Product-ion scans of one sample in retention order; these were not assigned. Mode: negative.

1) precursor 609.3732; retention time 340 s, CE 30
565.335 [41]
565.364 [38]
609.371 [100]

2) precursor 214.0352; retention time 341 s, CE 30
41.016 [100]

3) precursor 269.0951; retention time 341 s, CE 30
74.026 [100]
88.038 [36]

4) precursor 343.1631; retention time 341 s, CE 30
59.016 [100]

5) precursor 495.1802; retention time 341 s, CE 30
130.056 [13]
495.180 [100]

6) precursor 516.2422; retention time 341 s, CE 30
472.232 [67]
472.287 [100]
472.310 [50]

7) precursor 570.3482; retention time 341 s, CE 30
540.283 [100]

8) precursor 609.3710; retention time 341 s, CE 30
565.349 [100]
565.400 [14]
609.367 [52]

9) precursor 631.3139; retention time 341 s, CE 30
587.278 [36]
613.309 [37]
631.309 [100]

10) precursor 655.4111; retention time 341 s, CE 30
655.357 [53]
655.387 [20]
655.411 [100]

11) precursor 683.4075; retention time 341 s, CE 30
653.386 [5]
683.417 [100]

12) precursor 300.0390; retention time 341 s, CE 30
59.016 [70]
80.968 [71]
138.025 [100]
225.014 [17]
273.145 [56]

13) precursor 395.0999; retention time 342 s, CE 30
59.013 [81]
66.001 [48]
197.091 [50]
200.049 [100]
395.103 [70]

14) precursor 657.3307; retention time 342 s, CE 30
613.293 [13]
639.328 [9]
639.394 [12]
657.321 [100]

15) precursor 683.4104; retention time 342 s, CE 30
653.413 [4]
665.384 [2]
665.418 [3]
683.410 [100]

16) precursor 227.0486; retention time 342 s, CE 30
135.057 [100]
139.084 [68]

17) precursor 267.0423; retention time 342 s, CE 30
175.047 [100]

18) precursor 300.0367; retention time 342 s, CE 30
80.965 [13]
134.977 [84]
138.025 [68]
300.036 [100]

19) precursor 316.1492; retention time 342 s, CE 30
281.122 [100]

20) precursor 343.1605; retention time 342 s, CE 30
41.998 [5]
228.136 [100]
280.131 [12]
316.158 [50]

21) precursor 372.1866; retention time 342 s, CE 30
73.039 [10]
145.095 [12]
187.109 [100]
214.159 [12]
240.129 [9]
240.139 [17]
258.148 [20]
271.170 [32]
271.187 [7]
328.185 [15]

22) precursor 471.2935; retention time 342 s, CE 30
172.105 [12]
471.300 [100]

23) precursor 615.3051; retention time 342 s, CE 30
615.320 [100]
615.372 [55]
615.399 [45]

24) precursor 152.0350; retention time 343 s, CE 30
109.023 [100]
123.011 [21]

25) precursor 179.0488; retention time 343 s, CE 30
59.013 [81]
61.987 [5]
90.969 [100]
116.966 [27]

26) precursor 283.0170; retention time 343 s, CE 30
59.015 [62]
122.075 [81]
145.097 [70]
187.108 [100]

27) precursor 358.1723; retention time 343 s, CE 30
159.079 [100]

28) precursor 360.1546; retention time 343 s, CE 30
144.073 [33]
145.060 [100]
174.092 [73]

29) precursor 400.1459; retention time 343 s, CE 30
224.982 [29]
370.125 [100]

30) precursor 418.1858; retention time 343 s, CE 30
59.013 [31]
157.066 [100]

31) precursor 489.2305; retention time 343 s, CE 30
60.995 [5]
301.159 [16]
415.186 [12]
427.201 [13]
445.210 [100]

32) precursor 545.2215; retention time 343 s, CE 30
515.213 [100]

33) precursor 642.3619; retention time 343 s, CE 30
624.348 [63]
642.364 [100]

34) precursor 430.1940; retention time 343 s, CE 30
386.164 [100]
430.193 [53]

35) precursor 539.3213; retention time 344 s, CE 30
512.252 [32]
539.322 [100]

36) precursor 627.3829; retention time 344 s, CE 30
627.323 [100]
627.376 [22]
627.390 [22]

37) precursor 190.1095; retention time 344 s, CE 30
59.014 [100]

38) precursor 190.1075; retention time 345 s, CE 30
59.014 [100]

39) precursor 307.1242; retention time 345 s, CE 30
59.012 [21]
118.051 [100]

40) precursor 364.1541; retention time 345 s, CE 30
130.016 [40]
145.103 [21]
157.061 [100]
157.097 [89]
203.019 [51]

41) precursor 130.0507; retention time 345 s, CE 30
41.016 [100]

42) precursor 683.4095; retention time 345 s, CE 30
639.379 [6]
665.402 [5]
683.409 [100]

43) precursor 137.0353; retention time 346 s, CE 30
76.969 [100]

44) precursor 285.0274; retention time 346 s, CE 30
94.983 [72]
123.005 [66]
225.002 [67]
285.030 [100]

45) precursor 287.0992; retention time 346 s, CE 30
41.999 [100]

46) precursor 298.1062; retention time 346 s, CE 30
71.017 [7]
74.029 [8]
95.063 [26]
114.987 [29]
118.053 [39]
157.063 [100]

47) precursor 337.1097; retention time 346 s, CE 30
59.015 [18]
95.012 [8]
101.021 [16]
113.023 [13]
129.017 [63]
157.014 [100]
157.059 [100]
157.076 [45]
174.017 [63]
277.063 [93]

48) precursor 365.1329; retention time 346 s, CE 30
59.012 [100]
153.061 [36]
157.056 [18]
201.102 [82]

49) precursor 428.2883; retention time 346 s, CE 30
145.098 [44]
428.285 [100]

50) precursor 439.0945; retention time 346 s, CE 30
212.056 [34]
395.101 [100]

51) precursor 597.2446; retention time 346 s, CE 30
597.247 [45]
597.289 [100]
597.395 [8]

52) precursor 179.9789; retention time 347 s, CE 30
59.015 [100]

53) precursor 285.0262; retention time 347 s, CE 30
80.966 [61]
94.980 [12]
148.987 [29]
225.006 [53]
285.029 [100]

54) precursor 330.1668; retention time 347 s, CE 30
130.088 [100]
138.054 [21]
242.193 [18]

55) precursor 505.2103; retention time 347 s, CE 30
285.069 [17]
441.204 [52]
441.221 [21]
505.204 [100]

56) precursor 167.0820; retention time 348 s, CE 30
120.942 [100]
148.969 [79]

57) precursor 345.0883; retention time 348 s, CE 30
57.979 [100]
142.049 [35]
158.048 [92]

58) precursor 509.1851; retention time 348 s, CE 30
149.075 [52]
243.097 [100]
265.083 [84]
265.144 [42]

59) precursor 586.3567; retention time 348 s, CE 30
542.293 [87]
542.333 [62]
586.362 [100]

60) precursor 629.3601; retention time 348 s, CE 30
284.134 [4]
567.328 [5]
585.333 [8]
585.357 [3]
629.360 [100]

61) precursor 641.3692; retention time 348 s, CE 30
641.396 [100]

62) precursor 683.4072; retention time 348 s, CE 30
683.407 [100]
683.435 [40]
683.464 [40]

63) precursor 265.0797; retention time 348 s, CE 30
59.012 [2]
96.960 [100]

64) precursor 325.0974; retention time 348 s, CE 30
149.072 [100]
317.056 [59]

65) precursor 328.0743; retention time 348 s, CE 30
61.990 [56]
149.073 [100]

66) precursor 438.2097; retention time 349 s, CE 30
438.210 [100]

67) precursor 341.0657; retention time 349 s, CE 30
59.016 [66]
242.040 [100]

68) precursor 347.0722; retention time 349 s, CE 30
248.982 [100]

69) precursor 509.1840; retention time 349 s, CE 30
149.065 [75]
243.093 [64]
243.100 [96]
247.076 [97]
265.072 [100]
491.177 [45]

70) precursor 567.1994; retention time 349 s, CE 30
149.078 [37]
243.102 [100]

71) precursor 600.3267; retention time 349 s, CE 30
258.183 [9]
556.296 [10]
556.317 [36]
556.349 [5]
600.328 [100]

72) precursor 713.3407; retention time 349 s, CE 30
713.369 [100]
713.422 [29]

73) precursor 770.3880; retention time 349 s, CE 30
752.391 [4]
770.392 [100]

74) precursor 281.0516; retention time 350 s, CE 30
59.016 [100]

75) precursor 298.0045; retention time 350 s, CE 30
61.989 [100]
103.992 [43]

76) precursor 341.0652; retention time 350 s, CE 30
59.014 [100]
196.969 [61]

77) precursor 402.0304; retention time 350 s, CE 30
61.988 [13]
158.042 [11]
158.052 [7]
225.005 [19]
317.041 [35]
317.056 [100]

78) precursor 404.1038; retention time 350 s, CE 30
61.989 [100]
330.144 [17]

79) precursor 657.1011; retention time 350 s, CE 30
317.049 [100]
317.092 [14]
613.300 [24]
613.373 [24]
629.376 [19]
657.095 [90]

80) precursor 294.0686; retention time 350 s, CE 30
97.031 [73]
109.027 [100]
144.988 [42]
221.260 [78]
223.760 [52]
224.219 [59]
225.799 [92]
225.950 [79]
228.157 [66]
229.063 [40]

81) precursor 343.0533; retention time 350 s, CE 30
59.011 [10]
59.017 [15]
80.964 [40]
145.107 [6]
225.017 [37]
266.023 [65]
281.176 [17]
283.267 [100]
343.056 [37]

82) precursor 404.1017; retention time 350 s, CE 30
61.989 [100]
242.111 [9]
316.116 [5]
319.057 [10]
356.158 [14]

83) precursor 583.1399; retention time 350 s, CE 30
243.107 [41]
317.054 [100]

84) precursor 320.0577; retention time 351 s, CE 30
126.028 [13]
154.976 [42]
226.993 [51]
320.057 [100]

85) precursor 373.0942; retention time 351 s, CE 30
59.014 [100]
157.134 [65]

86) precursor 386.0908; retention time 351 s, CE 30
61.988 [100]

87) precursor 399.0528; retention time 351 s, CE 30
175.009 [20]
225.014 [2]
246.979 [7]
317.055 [100]
339.037 [12]

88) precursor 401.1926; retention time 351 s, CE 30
59.016 [8]
71.012 [14]
89.024 [33]
119.034 [35]
144.078 [7]
145.061 [16]
149.053 [20]
179.056 [58]
201.100 [54]
341.109 [100]

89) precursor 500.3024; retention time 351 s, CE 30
128.032 [20]
158.048 [100]
256.136 [38]

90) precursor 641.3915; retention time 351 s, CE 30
328.191 [100]

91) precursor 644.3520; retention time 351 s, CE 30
644.289 [44]
644.325 [50]
644.354 [100]
644.394 [22]

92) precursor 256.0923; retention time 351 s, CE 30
59.014 [18]
93.043 [100]
109.039 [24]

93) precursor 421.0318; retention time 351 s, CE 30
174.995 [100]
204.981 [36]

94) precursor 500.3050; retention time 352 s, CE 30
128.031 [9]
145.062 [8]
158.046 [100]
158.088 [8]
256.122 [37]
311.955 [3]
400.873 [18]
482.305 [11]
500.305 [56]

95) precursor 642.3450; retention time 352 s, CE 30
314.192 [1]
342.198 [1]
527.319 [6]
624.346 [3]
624.376 [1]
640.330 [1]
642.348 [100]

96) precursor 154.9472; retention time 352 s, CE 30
59.014 [100]
76.971 [4]
136.933 [3]

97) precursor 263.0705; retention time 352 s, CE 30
59.014 [100]
142.048 [89]
142.056 [15]
183.015 [34]

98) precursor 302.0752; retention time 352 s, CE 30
61.989 [100]

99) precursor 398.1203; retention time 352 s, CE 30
61.989 [100]
188.939 [35]

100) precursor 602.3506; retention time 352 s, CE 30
59.015 [1]
572.319 [5]
572.353 [18]
602.349 [100]

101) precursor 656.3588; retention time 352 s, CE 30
59.015 [2]
638.354 [100]

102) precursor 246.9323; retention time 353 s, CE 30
59.014 [100]
100.973 [10]
100.984 [5]
206.928 [7]

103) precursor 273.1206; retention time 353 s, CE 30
59.985 [5]
82.974 [5]
116.931 [3]
188.938 [100]

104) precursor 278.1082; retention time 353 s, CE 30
59.014 [24]
61.993 [100]

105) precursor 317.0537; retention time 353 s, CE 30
80.966 [30]
125.021 [4]
152.990 [20]
164.991 [10]
207.008 [3]
225.005 [40]
317.053 [100]

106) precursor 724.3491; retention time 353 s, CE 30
664.303 [10]
664.331 [100]

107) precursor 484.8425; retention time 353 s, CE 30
378.879 [3]
400.872 [100]

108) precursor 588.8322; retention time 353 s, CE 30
400.868 [6]
506.833 [100]

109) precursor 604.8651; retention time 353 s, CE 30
334.889 [7]
334.921 [27]
400.866 [95]
416.901 [82]
440.875 [23]
498.905 [49]
522.816 [100]
522.861 [50]

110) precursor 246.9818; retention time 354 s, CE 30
59.015 [100]
141.021 [3]

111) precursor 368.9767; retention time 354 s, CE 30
59.014 [25]
99.011 [4]
141.017 [11]
164.978 [4]
188.937 [4]
204.969 [100]
246.977 [6]
246.989 [2]

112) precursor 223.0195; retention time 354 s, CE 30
59.015 [100]

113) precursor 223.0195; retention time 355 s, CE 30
59.015 [100]

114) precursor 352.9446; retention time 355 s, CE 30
188.939 [100]
270.944 [5]
294.904 [2]

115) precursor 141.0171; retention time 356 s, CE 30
59.015 [100]

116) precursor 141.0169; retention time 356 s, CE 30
59.015 [100]

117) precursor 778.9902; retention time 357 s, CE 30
141.021 [4]
328.984 [9]
368.976 [14]
410.986 [59]
450.982 [29]
492.993 [24]
532.985 [100]
574.997 [7]
614.987 [69]
696.991 [12]

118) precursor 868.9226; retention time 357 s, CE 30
141.017 [14]
458.904 [4]
540.895 [4]
540.923 [4]
622.914 [39]
704.920 [100]
704.984 [3]
786.926 [69]
806.855 [3]

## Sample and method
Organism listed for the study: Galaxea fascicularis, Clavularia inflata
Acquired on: ABI Sciex 6600 TripleTOF
Study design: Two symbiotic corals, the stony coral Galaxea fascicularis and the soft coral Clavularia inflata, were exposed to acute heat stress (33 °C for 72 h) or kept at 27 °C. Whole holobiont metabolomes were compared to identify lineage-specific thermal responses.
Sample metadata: method: HILIC, negative mode; treatment: control (27 °C); time: 72 h; material: whole coral holobiont; chromatography: HILIC; ACQUITY UPLC BEH Amide (100 x 2.1mm,1.7um)
Title: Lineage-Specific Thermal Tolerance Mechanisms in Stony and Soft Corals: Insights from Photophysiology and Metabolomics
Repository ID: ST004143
